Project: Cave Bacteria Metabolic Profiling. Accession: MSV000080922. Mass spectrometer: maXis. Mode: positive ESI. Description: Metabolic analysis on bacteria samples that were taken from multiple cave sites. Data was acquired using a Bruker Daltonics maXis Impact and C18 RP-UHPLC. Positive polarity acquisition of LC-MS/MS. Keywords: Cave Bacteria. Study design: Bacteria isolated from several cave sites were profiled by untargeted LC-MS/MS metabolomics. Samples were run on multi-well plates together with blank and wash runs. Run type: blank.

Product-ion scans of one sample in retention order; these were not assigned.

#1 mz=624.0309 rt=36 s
477.9878:7 540.0053:13 558.0158:5 622.0290:100

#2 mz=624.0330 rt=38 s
477.9896:5 540.0056:12 558.0146:4 622.0293:100

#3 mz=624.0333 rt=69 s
477.9884:5 540.0046:14 558.0148:5 622.0286:100

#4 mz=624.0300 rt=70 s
455.9865:4 477.9877:5 540.0043:14 558.0167:4 622.0291:100

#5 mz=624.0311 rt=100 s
477.9885:8 540.0053:14 558.0174:5 622.0291:100

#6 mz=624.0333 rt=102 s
393.9714:4 477.9883:6 540.0063:14 558.0159:5 622.0293:100

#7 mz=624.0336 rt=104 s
477.9882:6 540.0064:16 558.0153:5 622.0291:100

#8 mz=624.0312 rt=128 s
475.9948:4 477.9896:6 540.0062:15 558.0178:5 622.0295:100

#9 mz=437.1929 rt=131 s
130.0791:14 140.1113:16 142.9395:14 146.0937:14 149.0225:15 173.0236:10 219.1635:12 219.2106:12 237.0865:11 242.9498:10 254.1935:14 254.9801:10 256.8881:13 270.3156:10 303.1154:14 314.8265:12 359.2047:10 389.1083:13 396.0399:10 398.0956:10 419.1283:16 437.1934:100

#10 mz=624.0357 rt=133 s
393.9698:5 475.9944:4 477.9894:9 540.0063:14 558.0179:5 622.0298:100 624.0333:5

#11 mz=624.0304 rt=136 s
475.9926:5 477.9873:8 540.0063:13 558.0167:5 622.0296:100

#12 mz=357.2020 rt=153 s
98.0670:53 102.0896:64 106.0865:100 111.1157:51 139.0029:46 151.0408:49 159.1204:64 163.0807:47 164.9263:46 184.9787:47 209.0999:52 237.1139:52 237.1629:47 251.1853:65 260.1511:60 285.0240:48 299.2343:55 316.2422:46 338.2199:50 340.3569:94 355.2148:74 355.2828:100

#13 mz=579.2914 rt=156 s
150.0799:9 151.1117:7 164.9290:13 186.1837:7 219.2135:8 277.1030:7 277.1725:7 277.2112:13 299.1553:11 301.1419:100 302.1437:32 303.1394:11 307.2181:8 324.2171:7 327.2327:14 350.1120:8 354.3013:8 355.1961:7 366.2041:7 368.3145:9 424.0462:7 576.4139:9

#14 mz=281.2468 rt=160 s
57.0020:8 107.0853:14 109.1001:9 122.0258:9 133.1071:9 134.0996:8 142.1230:10 145.1088:9 149.0232:100 150.0267:35 153.1293:9 169.0410:10 182.1160:12 184.1739:9 184.2251:9 191.8706:9 221.1305:8 225.1717:8 239.1506:12 240.2674:11 251.0970:9 251.1411:11

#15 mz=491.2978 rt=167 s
133.0614:9 163.9578:8 179.0737:10 184.1120:9 192.2014:12 195.0876:9 223.1126:11 223.1423:10 240.0862:8 244.9835:9 281.1147:8 321.2498:12 323.2105:8 327.2287:12 384.1953:8 386.8102:11 403.8312:10 439.8059:8 444.0975:9 475.1985:8 488.3675:11 491.2973:100

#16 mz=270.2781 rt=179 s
107.0855:11 111.0778:13 123.0848:9 135.0824:11 141.0752:7 143.0882:26 145.0995:14 146.1128:8 149.0977:9 155.0844:11 163.1511:9 171.1156:8 186.2208:11 188.1105:11 201.1623:29 203.1385:11 215.1381:14 228.2395:8 238.2293:8 255.2085:12 258.1975:19 270.2783:100

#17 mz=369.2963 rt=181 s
98.9745:12 102.1237:11 105.0714:10 135.1144:10 158.9693:10 161.1345:10 169.1548:10 179.1134:10 197.0791:10 198.0234:12 208.1180:10 232.0874:16 241.1251:11 245.2276:11 285.0098:22 286.0719:11 300.0635:11 323.1548:10 324.3224:10 327.2301:33 328.2407:19 369.2968:100

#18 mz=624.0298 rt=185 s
475.9926:5 477.9882:7 540.0061:14 558.0153:8 622.0291:100

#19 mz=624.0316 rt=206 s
393.9693:5 475.9937:5 477.9896:6 540.0060:17 558.0166:8 622.0296:100

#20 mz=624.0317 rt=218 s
393.9705:5 413.9760:4 475.9995:5 477.9875:7 540.0063:14 558.0150:4 622.0287:100

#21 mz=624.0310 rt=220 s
393.9699:6 477.9889:6 540.0047:16 558.0156:7 622.0296:100

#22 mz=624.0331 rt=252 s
477.9892:5 540.0062:13 558.0182:5 622.0300:100

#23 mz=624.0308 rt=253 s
475.9926:4 477.9881:6 540.0056:17 558.0142:6 622.0289:100 624.0338:4

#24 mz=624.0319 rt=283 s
477.9872:7 540.0049:15 558.0187:5 622.0292:100

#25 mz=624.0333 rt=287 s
477.9874:4 540.0041:18 558.0154:6 622.0298:100

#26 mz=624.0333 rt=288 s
455.9858:4 477.9897:6 540.0057:12 622.0294:100

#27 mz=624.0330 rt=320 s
393.9689:4 477.9865:8 540.0067:15 558.0151:6 622.0291:100

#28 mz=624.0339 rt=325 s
477.9890:7 540.0054:14 558.0164:7 622.0291:100

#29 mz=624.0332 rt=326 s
393.9710:5 413.9747:5 477.9894:5 540.0059:13 558.0154:6 622.0293:100

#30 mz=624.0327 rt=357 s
477.9873:6 540.0061:14 622.0294:100
